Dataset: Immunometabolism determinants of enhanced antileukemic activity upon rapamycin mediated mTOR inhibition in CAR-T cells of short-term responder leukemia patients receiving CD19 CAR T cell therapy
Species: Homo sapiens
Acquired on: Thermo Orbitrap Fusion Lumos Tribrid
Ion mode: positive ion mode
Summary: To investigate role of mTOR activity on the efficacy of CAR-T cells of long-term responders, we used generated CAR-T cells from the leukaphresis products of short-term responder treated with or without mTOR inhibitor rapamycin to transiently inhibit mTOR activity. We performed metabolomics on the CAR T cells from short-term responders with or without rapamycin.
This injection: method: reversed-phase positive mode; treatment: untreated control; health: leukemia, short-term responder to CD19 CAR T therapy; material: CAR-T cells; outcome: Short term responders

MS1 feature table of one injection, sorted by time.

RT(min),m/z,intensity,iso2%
13.81,398.2387,3.7e5,-
13.81,451.2307,3.7e5,-
13.81,688.3466,3.5e5,-
13.81,490.3010,3.5e5,-
13.81,371.1009,3.4e5,-
13.81,495.2965,3.1e5,-
13.81,397.2579,3.1e5,-
13.82,534.3275,4.5e5,-
13.82,233.1538,3.2e5,-
13.83,312.3627,7.8e5,-
13.83,599.3404,4.9e5,-
13.83,400.3057,3.5e5,-
13.83,221.1173,3.5e5,-
13.83,185.1173,3.1e5,-
13.83,319.2263,2.9e5,-
13.84,384.2956,7.5e5,-
13.84,353.2686,6.1e5,-
13.84,790.5575,5.4e5,-
13.84,339.2164,4.8e5,-
13.84,351.2528,4.5e5,-
13.84,449.2888,4.3e5,-
13.84,253.2162,3.4e5,-
13.84,244.1545,3.3e5,-
13.84,183.1380,3.3e5,-
13.84,409.1840,3.0e5,-
13.84,229.1435,3.0e5,-
13.85,525.3042,5.4e5,-
13.85,550.3225,4.1e5,-
13.85,332.1705,3.6e5,-
13.86,664.3458,1.0e6,-
13.86,733.5511,5.9e5,-
13.86,587.3039,3.4e5,-
13.86,537.3047,3.4e5,-
13.88,475.2148,3.0e5,-
13.89,297.0828,1.5e6,-
13.89,732.5474,1.3e6,-
13.89,494.2069,8.5e5,-
13.89,430.3161,4.0e5,-
13.89,248.0591,3.6e5,-
13.89,151.0866,3.1e5,-
